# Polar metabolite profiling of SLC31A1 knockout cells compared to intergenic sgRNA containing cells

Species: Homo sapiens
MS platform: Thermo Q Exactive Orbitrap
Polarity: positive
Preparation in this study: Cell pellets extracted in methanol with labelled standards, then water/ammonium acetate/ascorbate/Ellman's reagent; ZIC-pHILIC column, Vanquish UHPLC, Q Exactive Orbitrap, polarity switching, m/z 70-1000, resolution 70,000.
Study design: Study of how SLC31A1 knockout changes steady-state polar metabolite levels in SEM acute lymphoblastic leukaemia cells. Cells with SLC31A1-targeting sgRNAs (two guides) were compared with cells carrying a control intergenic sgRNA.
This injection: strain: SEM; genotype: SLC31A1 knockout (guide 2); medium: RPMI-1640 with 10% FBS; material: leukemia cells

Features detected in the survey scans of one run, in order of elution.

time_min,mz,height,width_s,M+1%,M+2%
11.16,314.108,3.9e5,16,-,-
11.16,335.058,2.4e5,14,-,-
11.16,201.039,1.5e5,13,-,-
11.16,240.071,1.4e5,13,-,-
11.16,164.128,1.2e5,34,-,-
11.16,155.034,1.1e5,72,-,-
11.18,231.061,4.9e5,12,-,-
11.18,219.050,2.8e5,13,-,-
11.18,212.011,1.6e5,16,-,-
11.18,240.050,1.4e5,14,-,-
11.18,302.087,1.1e5,46,-,-
11.18,259.045,1.0e5,16,-,-
11.18,185.044,1.0e5,27,-,-
11.18,342.102,9.9e4,17,-,-
11.20,584.088,5.3e5,12,18,-
11.20,278.087,3.1e5,16,-,-
11.20,319.063,2.7e5,15,-,-
11.20,737.993,2.5e5,12,38,26
11.20,426.991,1.6e5,12,-,-
11.20,204.050,1.4e5,10,-,-
11.20,282.081,1.2e5,16,-,-
11.20,137.059,1.1e5,30,-,-
11.20,305.048,1.0e5,22,-,-
11.20,210.040,9.9e4,16,-,-
11.21,422.035,3.7e5,13,-,-
11.21,589.043,2.7e5,10,-,-
11.21,365.082,2.6e5,12,-,-
11.21,286.055,1.2e5,29,-,-
11.21,287.037,9.7e4,12,-,-
11.23,226.056,3.5e5,10,-,-
11.23,246.985,3.1e5,9,-,-
11.23,190.050,1.4e5,258,-,-
11.23,256.045,1.4e5,14,-,-
11.23,78.880,1.2e5,12,-,-
11.23,615.942,1.0e5,10,-,-
11.23,200.040,1.0e5,12,-,-
11.25,291.082,5.4e5,12,10,-
11.25,181.008,5.1e5,15,-,-
11.25,129.018,1.5e5,17,-,-
11.25,611.024,1.0e5,10,-,-
11.27,369.100,2.5e5,10,-,-
11.27,198.112,1.4e5,469,-,-
11.27,831.916,1.1e5,13,-,-
11.29,252.993,4.1e5,17,-,-
11.29,191.066,1.9e5,14,-,-
11.29,280.066,1.9e5,19,-,-
11.29,289.054,1.8e5,13,-,-
11.29,482.997,1.5e5,13,-,-
11.29,78.896,1.3e5,13,-,-
11.29,171.029,1.2e5,12,-,-
11.29,408.006,9.7e4,12,-,-
11.31,364.065,2.1e5,12,-,-
11.31,165.051,1.8e5,21,-,-
11.31,302.048,1.3e5,16,-,-
11.31,233.124,1.2e5,10,-,-
11.31,362.108,1.0e5,9,-,-
11.33,303.047,2.5e5,14,-,-
11.33,185.092,9.8e4,43,-,-
11.33,224.128,9.7e4,255,-,-
11.35,993.906,2.6e5,28,-,-
11.35,308.097,2.4e5,22,-,-
11.35,710.934,2.2e5,17,-,-
11.35,766.776,1.5e5,8,-,-
11.35,319.113,1.4e5,14,-,-
11.35,189.179,1.4e5,57,-,-
11.35,744.081,1.2e5,10,-,-
11.35,78.912,1.1e5,15,-,-
11.37,247.056,3.6e5,13,-,-
11.37,78.865,1.3e5,16,-,-
11.39,828.589,7.5e5,36,-,-
11.39,827.754,6.6e5,28,-,-
11.39,193.134,3.6e5,298,-,-
11.39,993.705,2.9e5,33,-,-
11.39,828.923,2.6e5,16,-,-
11.39,154.086,1.7e5,188,-,-
11.39,994.305,1.2e5,22,-,-
11.41,828.756,6.0e5,28,-,-
11.41,297.060,3.1e5,15,-,-
11.41,78.881,1.6e5,13,-,-
11.41,178.048,1.4e5,10,-,-
11.41,831.582,1.3e5,8,-,-
11.41,78.912,1.3e5,16,-,-
11.41,200.067,1.2e5,8,-,-
11.41,706.014,1.1e5,10,-,-
11.41,195.088,9.7e4,203,-,-
11.43,258.061,1.1e6,14,12,-
11.43,116.034,1.0e6,9,-,-
11.43,215.006,8.3e5,13,-,-
11.43,74.024,6.4e5,9,-,-
11.43,240.059,3.7e5,12,-,-
11.43,221.014,3.5e5,10,-,-
11.43,621.943,3.1e5,17,-,-
11.43,157.061,2.8e5,10,-,-
11.43,994.106,2.3e5,22,-,-
11.43,175.071,2.1e5,9,-,-
11.43,375.063,1.7e5,8,-,-
11.43,767.006,1.5e5,12,-,-
11.43,200.030,1.3e5,13,-,-
11.43,622.068,1.3e5,22,-,-
11.43,831.751,1.3e5,28,-,-
11.43,707.502,1.1e5,14,-,-
11.43,415.182,1.0e5,7,-,-
11.45,156.027,9.8e5,13,-,-
11.45,289.044,7.9e5,9,-,-
11.45,131.045,6.0e5,9,-,-
11.45,375.075,5.8e5,10,-,-
11.45,712.076,3.0e5,9,-,-
11.45,175.144,2.8e5,15,-,-
11.45,353.093,2.7e5,9,-,-
11.45,993.304,2.6e5,24,-,-
11.45,255.028,1.8e5,10,-,-
11.45,280.043,1.4e5,12,-,-
11.45,397.045,1.3e5,8,-,-
11.45,699.498,1.3e5,12,-,-
11.45,277.009,1.2e5,9,-,-
11.47,621.192,1.1e6,33,72,-
11.47,362.119,4.4e5,13,-,-
11.47,249.052,3.2e5,10,-,-
11.47,484.276,2.4e5,15,-,-
11.47,199.023,1.2e5,9,-,-
11.47,830.422,1.2e5,19,-,-
11.47,475.203,1.0e5,9,-,-
11.49,343.053,9.6e5,10,-,-
11.49,434.105,8.3e5,10,-,-
11.49,287.087,3.0e5,9,-,-
11.49,290.050,2.7e5,17,-,-
11.49,375.114,2.1e5,9,-,-
11.49,431.102,1.7e5,12,-,-
11.49,228.123,1.4e5,66,-,-
11.49,711.862,1.2e5,23,-,-
11.49,456.088,1.2e5,10,-,-
11.49,831.917,1.2e5,8,-,-
11.51,710.648,6.0e5,26,-,-
11.51,248.076,3.1e5,13,-,-
11.51,404.025,2.3e5,10,-,-
11.51,631.169,2.2e5,8,-,-
11.51,158.045,2.1e5,19,-,-
11.51,277.066,1.9e5,10,-,-
11.51,993.103,1.8e5,19,-,-
11.51,664.456,1.1e5,156,-,-
11.52,621.818,4.9e5,30,-,-
11.52,993.504,4.2e5,27,-,-
11.52,365.069,4.1e5,13,-,-
11.52,408.161,1.7e5,13,-,-
11.52,307.066,1.5e5,12,-,-
11.52,766.852,1.4e5,7,-,-
11.52,538.167,1.3e5,10,-,-
11.52,78.865,1.2e5,16,-,-
11.52,830.756,1.0e5,14,-,-
11.54,832.085,1.4e5,16,-,-
11.54,344.057,1.3e5,10,-,-
11.56,621.066,5.9e5,31,-,-
11.56,95.060,3.4e5,33,-,-
11.56,360.113,1.9e5,12,-,-
11.58,381.042,1.1e5,14,-,-
11.62,163.071,1.2e5,64,-,-
11.62,246.985,1.0e5,22,-,-
11.64,157.170,3.9e5,80,-,-
11.64,746.097,1.9e5,13,-,-
11.64,181.013,1.0e5,8,-,-
11.66,290.145,2.6e5,12,-,-
11.66,281.027,1.1e5,11,-,-
11.66,259.045,1.0e5,20,-,-
11.68,260.040,5.7e5,11,8,-
11.68,712.149,1.1e5,6,-,-
11.70,288.071,5.8e5,12,13,-
11.70,299.037,1.5e5,22,-,-
11.70,409.095,1.0e5,12,-,-
11.72,225.050,1.6e5,13,-,-
11.74,310.053,1.3e5,9,-,-
11.74,343.085,1.3e5,12,-,-
11.74,212.014,1.2e5,22,-,-
11.74,831.918,1.0e5,12,-,-
11.78,345.051,1.1e5,29,-,-
11.80,180.087,2.7e5,199,-,-
11.80,243.965,2.2e5,16,-,-
11.80,184.070,1.4e5,27,-,-
11.80,340.080,1.0e5,11,-,-
11.82,146.165,7.8e5,27,7,-
11.82,250.051,6.0e5,28,8,12
11.82,211.037,1.2e5,11,-,-
11.82,304.023,1.0e5,20,-,-
11.84,245.027,2.2e5,12,-,-
11.84,129.139,1.6e5,28,-,-
11.86,261.121,3.4e5,28,-,-
11.86,333.042,1.4e5,18,-,-
11.86,329.048,1.1e5,12,-,-
11.88,309.165,3.1e5,18,-,-
11.88,359.058,1.3e5,25,-,-
11.88,211.019,1.2e5,11,-,-
11.90,238.038,2.6e5,9,-,-
11.90,212.175,1.1e5,12,-,-
11.91,287.037,2.0e5,18,-,-
11.91,174.998,1.9e5,9,-,-
11.91,364.098,9.8e4,11,-,-
11.93,270.058,3.4e5,11,-,-
11.95,613.157,3.3e5,13,27,-
11.95,310.588,1.8e5,13,-,-
11.95,311.085,1.0e5,9,-,-
11.97,310.087,9.8e5,12,-,-
